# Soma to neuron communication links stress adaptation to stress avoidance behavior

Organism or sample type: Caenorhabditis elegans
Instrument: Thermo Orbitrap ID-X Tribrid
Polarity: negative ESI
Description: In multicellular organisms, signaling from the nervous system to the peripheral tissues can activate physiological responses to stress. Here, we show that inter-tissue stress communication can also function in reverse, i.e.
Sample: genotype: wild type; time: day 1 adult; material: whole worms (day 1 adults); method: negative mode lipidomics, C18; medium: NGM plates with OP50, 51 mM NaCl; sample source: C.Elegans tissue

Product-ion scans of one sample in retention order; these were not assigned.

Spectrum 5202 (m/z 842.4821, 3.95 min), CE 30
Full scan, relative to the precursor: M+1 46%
m/z | RelativeIntensity
156.874 | 229
211.049 | 260
281.248 | 584
283.265 | 999
293.174 | 300
301.215 | 345
768.474 | 294
842.487 | 954

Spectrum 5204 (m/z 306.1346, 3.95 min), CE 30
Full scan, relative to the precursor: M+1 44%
m/z | RelativeIntensity
101.128 | 948
195.010 | 795
306.138 | 999

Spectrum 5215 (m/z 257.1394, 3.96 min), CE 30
m/z | RelativeIntensity
87.009 | 489
257.141 | 999

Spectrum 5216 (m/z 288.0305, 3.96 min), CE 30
m/z | RelativeIntensity
59.014 | 999
185.962 | 47
203.974 | 109
227.972 | 168
228.981 | 63

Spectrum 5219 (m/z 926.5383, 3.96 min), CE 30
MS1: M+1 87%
m/z | RelativeIntensity
279.233 | 999
303.234 | 234
325.946 | 152
440.739 | 157

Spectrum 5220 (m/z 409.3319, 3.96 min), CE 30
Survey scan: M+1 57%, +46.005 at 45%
m/z | RelativeIntensity
59.014 | 224
121.149 | 207
125.894 | 210
298.949 | 169
348.206 | 175
409.328 | 999

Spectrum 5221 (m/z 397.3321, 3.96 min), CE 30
m/z | RelativeIntensity
59.014 | 369
73.030 | 187
74.001 | 176
379.322 | 251
388.418 | 202
397.329 | 999

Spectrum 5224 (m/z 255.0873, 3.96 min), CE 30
m/z | RelativeIntensity
87.009 | 999

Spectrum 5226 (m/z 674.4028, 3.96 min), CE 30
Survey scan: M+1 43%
m/z | RelativeIntensity
75.049 | 319
95.050 | 987
171.067 | 769
218.271 | 308
295.264 | 999
303.232 | 607
463.487 | 433
562.462 | 439

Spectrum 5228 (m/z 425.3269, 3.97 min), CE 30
m/z | RelativeIntensity
51.506 | 631
59.014 | 999
60.848 | 617
73.199 | 630
76.531 | 679
122.422 | 737
407.352 | 953

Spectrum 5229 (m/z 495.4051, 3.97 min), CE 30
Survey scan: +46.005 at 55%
m/z | RelativeIntensity
59.014 | 260
215.245 | 104
495.408 | 999

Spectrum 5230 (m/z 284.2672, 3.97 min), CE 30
m/z | RelativeIntensity
59.014 | 198
96.083 | 82
284.268 | 999

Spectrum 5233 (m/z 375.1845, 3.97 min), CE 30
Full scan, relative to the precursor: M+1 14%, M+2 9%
m/z | RelativeIntensity
59.014 | 131
68.959 | 54
292.092 | 100
293.090 | 763
361.152 | 999

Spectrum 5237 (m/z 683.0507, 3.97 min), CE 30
m/z | RelativeIntensity
201.244 | 621
263.120 | 537
303.233 | 999
550.263 | 503

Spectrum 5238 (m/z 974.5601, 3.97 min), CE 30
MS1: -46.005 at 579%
m/z | RelativeIntensity
187.881 | 278
295.267 | 999
448.827 | 309
541.534 | 331
707.096 | 344
866.746 | 371

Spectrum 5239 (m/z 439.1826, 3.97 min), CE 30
m/z | RelativeIntensity
59.014 | 999
120.007 | 53
144.973 | 55
225.008 | 369
238.921 | 49
264.118 | 52
381.340 | 81
421.369 | 65
434.264 | 54

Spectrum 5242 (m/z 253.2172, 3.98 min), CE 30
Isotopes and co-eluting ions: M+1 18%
m/z | RelativeIntensity
209.155 | 12
253.217 | 999

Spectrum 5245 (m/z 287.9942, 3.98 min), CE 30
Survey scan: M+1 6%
m/z | RelativeIntensity
59.014 | 999
185.963 | 44
203.973 | 124
227.973 | 147

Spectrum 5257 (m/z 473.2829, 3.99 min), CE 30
m/z | RelativeIntensity
59.014 | 285
74.875 | 53
87.009 | 105
379.887 | 63
473.284 | 999

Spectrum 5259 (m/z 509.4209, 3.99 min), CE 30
m/z | RelativeIntensity
59.014 | 58
146.933 | 43
181.949 | 43
193.952 | 45
283.265 | 63
284.268 | 158
293.071 | 130
425.076 | 406
426.074 | 76
447.427 | 46
493.140 | 999
494.141 | 289
509.424 | 681

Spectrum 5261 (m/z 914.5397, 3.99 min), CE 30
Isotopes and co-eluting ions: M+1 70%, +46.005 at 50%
m/z | RelativeIntensity
152.996 | 237
214.114 | 146
261.108 | 121
267.233 | 999
281.252 | 297
375.012 | 143
395.832 | 134
421.241 | 136
482.795 | 150
492.301 | 159
840.535 | 289

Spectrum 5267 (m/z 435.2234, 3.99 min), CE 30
m/z | RelativeIntensity
435.151 | 999
1276.061 | 180
1512.529 | 152
2646.191 | 173

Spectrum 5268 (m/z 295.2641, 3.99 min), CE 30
m/z | RelativeIntensity
87.009 | 181
192.874 | 144
197.175 | 143
295.265 | 999

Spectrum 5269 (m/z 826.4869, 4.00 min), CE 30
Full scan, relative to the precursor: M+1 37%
m/z | RelativeIntensity
122.965 | 211
281.249 | 999
283.265 | 402
826.492 | 813

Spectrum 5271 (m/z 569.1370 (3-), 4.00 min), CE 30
m/z | RelativeIntensity
180.034 | 57
283.265 | 86
309.764 | 60
311.268 | 46
353.039 | 148
421.096 | 54
569.137 | 999
587.147 | 134
928.130 | 53

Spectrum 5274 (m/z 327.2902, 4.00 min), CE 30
m/z | RelativeIntensity
59.014 | 999
81.035 | 211
165.094 | 241
327.293 | 627

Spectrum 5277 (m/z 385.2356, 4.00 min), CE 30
m/z | RelativeIntensity
59.014 | 999
60.017 | 91
77.974 | 32
259.246 | 35
277.908 | 32
303.233 | 721
320.149 | 33
335.182 | 34
385.236 | 63

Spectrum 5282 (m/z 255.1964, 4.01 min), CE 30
m/z | RelativeIntensity
255.163 | 7
255.200 | 35
255.233 | 999

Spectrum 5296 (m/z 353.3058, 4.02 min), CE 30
m/z | RelativeIntensity
177.106 | 96
179.824 | 103
353.310 | 999

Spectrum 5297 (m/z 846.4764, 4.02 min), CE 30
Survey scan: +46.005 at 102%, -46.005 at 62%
m/z | RelativeIntensity
175.064 | 303
196.038 | 428
238.151 | 302
255.198 | 312
269.250 | 999
823.822 | 353
831.623 | 337

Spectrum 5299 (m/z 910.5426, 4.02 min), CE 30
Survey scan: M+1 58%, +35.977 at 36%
m/z | RelativeIntensity
152.896 | 173
152.997 | 317
233.793 | 165
265.912 | 161
279.233 | 465
281.250 | 999
299.975 | 139
455.337 | 153
836.510 | 460

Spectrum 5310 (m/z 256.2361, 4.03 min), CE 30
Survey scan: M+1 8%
m/z | RelativeIntensity
57.035 | 8
59.014 | 7
87.009 | 13
137.061 | 6
153.092 | 11
155.071 | 8
213.112 | 6
256.236 | 999

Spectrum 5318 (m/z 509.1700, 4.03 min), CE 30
m/z | RelativeIntensity
79.953 | 171
82.913 | 173
182.015 | 187
253.219 | 274
283.264 | 999
284.269 | 397
425.076 | 303
491.414 | 273
493.137 | 765

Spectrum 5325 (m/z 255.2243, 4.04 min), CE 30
m/z | RelativeIntensity
255.163 | 6
255.200 | 34
255.233 | 999

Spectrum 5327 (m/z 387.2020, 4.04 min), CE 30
m/z | RelativeIntensity
59.014 | 999
61.988 | 328
87.009 | 402
99.045 | 286
143.072 | 267
387.206 | 619

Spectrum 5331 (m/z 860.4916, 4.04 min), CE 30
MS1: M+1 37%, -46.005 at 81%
m/z | RelativeIntensity
115.041 | 330
196.039 | 551
281.246 | 307
283.265 | 999
728.351 | 249
860.488 | 276

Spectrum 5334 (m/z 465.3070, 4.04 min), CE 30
m/z | RelativeIntensity
59.014 | 999
109.082 | 241
405.289 | 269

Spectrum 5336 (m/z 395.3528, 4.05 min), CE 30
m/z | RelativeIntensity
73.502 | 815
137.093 | 906
146.455 | 947
252.232 | 999

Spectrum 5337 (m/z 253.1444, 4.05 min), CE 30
m/z | RelativeIntensity
209.155 | 999

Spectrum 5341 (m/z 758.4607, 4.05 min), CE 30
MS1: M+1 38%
m/z | RelativeIntensity
83.050 | 389
181.088 | 689
295.265 | 999
558.888 | 262

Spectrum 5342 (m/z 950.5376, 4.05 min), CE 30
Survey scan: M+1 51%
m/z | RelativeIntensity
144.130 | 380
157.087 | 470
168.044 | 582
269.248 | 516
282.932 | 420
301.218 | 740
303.233 | 999
646.092 | 426

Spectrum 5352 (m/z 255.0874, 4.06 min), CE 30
m/z | RelativeIntensity
254.221 | 47
255.162 | 8
255.201 | 38
255.233 | 999

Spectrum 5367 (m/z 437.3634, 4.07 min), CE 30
m/z | RelativeIntensity
61.988 | 242
85.060 | 164
147.866 | 164
437.368 | 999

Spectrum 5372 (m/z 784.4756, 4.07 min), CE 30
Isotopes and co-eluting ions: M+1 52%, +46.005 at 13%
m/z | RelativeIntensity
177.129 | 378
221.119 | 747
235.135 | 353
255.233 | 199
281.249 | 999
710.443 | 406
784.478 | 370

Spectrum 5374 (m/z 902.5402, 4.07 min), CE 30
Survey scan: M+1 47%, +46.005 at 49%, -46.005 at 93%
m/z | RelativeIntensity
255.234 | 737
279.234 | 999
281.248 | 837
305.951 | 591
550.156 | 565

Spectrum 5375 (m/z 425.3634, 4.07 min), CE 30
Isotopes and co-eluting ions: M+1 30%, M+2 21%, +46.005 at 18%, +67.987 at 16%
m/z | RelativeIntensity
57.213 | 999
77.405 | 789
141.283 | 967
160.603 | 721

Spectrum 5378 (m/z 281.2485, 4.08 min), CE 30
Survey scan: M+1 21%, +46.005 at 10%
m/z | RelativeIntensity
281.141 | 5
281.183 | 9
281.249 | 999
281.312 | 5
281.330 | 6

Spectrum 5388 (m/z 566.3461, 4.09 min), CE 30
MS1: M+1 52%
m/z | RelativeIntensity
72.004 | 105
103.040 | 999
215.803 | 107
283.264 | 524

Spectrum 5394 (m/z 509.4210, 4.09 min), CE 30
m/z | RelativeIntensity
350.966 | 62
425.076 | 78
491.415 | 67
493.140 | 187
494.139 | 84
509.423 | 999

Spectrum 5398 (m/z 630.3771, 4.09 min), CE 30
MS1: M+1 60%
m/z | RelativeIntensity
83.050 | 911
137.097 | 810
181.087 | 999
266.808 | 378
269.249 | 990
466.299 | 429
522.705 | 356
630.369 | 383

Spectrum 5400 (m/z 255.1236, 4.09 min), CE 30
m/z | RelativeIntensity
255.163 | 6
255.200 | 43
255.233 | 999

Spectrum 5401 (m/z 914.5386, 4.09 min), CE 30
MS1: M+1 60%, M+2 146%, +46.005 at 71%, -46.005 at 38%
m/z | RelativeIntensity
152.934 | 176
152.996 | 257
267.233 | 999
281.250 | 568
318.758 | 183
392.950 | 182
840.525 | 414

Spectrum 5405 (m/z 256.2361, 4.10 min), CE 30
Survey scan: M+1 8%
m/z | RelativeIntensity
57.985 | 464
59.014 | 565
87.009 | 815
127.039 | 503
153.093 | 999
213.112 | 536

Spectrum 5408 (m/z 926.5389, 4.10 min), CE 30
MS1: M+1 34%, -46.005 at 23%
m/z | RelativeIntensity
152.997 | 135
168.041 | 130
279.234 | 999
280.236 | 129
281.249 | 195

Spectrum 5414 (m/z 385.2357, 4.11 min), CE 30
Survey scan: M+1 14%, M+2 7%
m/z | RelativeIntensity
59.014 | 246
166.003 | 34
173.200 | 33
259.243 | 75
303.233 | 999
303.275 | 64
385.238 | 57

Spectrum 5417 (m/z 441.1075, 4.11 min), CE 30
m/z | RelativeIntensity
59.014 | 410
425.078 | 999
441.108 | 180

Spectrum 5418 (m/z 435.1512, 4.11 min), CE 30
m/z | RelativeIntensity
59.014 | 227
106.892 | 80
110.985 | 176
167.012 | 351
255.233 | 149
267.268 | 111
419.123 | 116
435.152 | 999

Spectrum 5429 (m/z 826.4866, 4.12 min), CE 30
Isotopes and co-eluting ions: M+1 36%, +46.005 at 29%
m/z | RelativeIntensity
136.009 | 194
140.011 | 220
281.249 | 732
301.221 | 239
826.485 | 999

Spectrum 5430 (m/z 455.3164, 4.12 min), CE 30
m/z | RelativeIntensity
59.014 | 486
98.932 | 212
249.113 | 212
300.818 | 237
335.079 | 236
421.369 | 807
437.365 | 999

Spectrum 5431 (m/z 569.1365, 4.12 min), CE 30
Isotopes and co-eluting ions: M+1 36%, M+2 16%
m/z | RelativeIntensity
228.276 | 72
279.231 | 70
284.976 | 102
353.038 | 664
361.916 | 74
421.100 | 120
569.137 | 999

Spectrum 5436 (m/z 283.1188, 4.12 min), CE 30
m/z | RelativeIntensity
83.050 | 999
283.120 | 975

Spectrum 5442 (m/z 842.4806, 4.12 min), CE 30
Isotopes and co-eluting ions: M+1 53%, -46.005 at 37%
m/z | RelativeIntensity
97.066 | 273
140.012 | 475
187.207 | 314
196.037 | 340
281.248 | 713
283.265 | 999
301.216 | 356
310.028 | 436
824.458 | 381

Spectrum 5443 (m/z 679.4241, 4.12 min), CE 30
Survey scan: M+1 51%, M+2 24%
m/z | RelativeIntensity
115.040 | 878
130.084 | 536
146.931 | 547
216.069 | 677
291.090 | 793
303.235 | 762
343.030 | 584
359.157 | 999
413.410 | 679
628.681 | 590

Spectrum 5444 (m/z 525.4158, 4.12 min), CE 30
m/z | RelativeIntensity
59.014 | 999
61.988 | 426
65.043 | 389
162.065 | 461
289.256 | 417
353.040 | 775

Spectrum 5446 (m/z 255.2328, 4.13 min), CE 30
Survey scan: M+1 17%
m/z | RelativeIntensity
255.162 | 8
255.201 | 38
255.233 | 999
255.287 | 5
255.303 | 7

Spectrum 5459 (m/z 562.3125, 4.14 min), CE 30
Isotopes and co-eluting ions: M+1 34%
m/z | RelativeIntensity
196.039 | 118
283.264 | 999
284.270 | 79
480.311 | 609

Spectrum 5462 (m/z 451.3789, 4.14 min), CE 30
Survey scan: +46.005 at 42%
m/z | RelativeIntensity
59.014 | 177
121.030 | 151
129.849 | 109
451.384 | 999

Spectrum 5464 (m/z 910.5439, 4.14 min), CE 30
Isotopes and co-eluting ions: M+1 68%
m/z | RelativeIntensity
162.113 | 187
166.850 | 205
181.086 | 192
279.233 | 999
281.249 | 727
324.925 | 200
357.362 | 183
597.926 | 249
700.451 | 210
701.765 | 196
836.510 | 631

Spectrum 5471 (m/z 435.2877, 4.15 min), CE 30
m/z | RelativeIntensity
53.899 | 258
57.035 | 286
59.014 | 616
157.817 | 269
167.011 | 549
255.233 | 494
267.270 | 366
317.376 | 245
435.289 | 999

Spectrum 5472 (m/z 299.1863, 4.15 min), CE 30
m/z | RelativeIntensity
50.014 | 289
59.014 | 846
63.954 | 325
73.030 | 345
87.009 | 486
217.004 | 660
281.212 | 393
294.725 | 325
299.189 | 999

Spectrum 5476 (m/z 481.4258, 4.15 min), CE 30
m/z | RelativeIntensity
59.014 | 10
61.988 | 13
78.959 | 11
140.012 | 24
196.038 | 109
197.042 | 26
214.050 | 16
283.264 | 329
284.235 | 15
284.268 | 999
285.271 | 37
423.387 | 11
481.422 | 61

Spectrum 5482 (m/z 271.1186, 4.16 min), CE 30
m/z | RelativeIntensity
87.009 | 377
271.119 | 999

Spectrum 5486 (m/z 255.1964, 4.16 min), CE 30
m/z | RelativeIntensity
255.161 | 8
255.200 | 40
255.233 | 999
255.301 | 5

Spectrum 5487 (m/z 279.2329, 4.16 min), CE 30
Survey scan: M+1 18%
m/z | RelativeIntensity
279.153 | 7
279.169 | 5
279.233 | 999
279.314 | 7
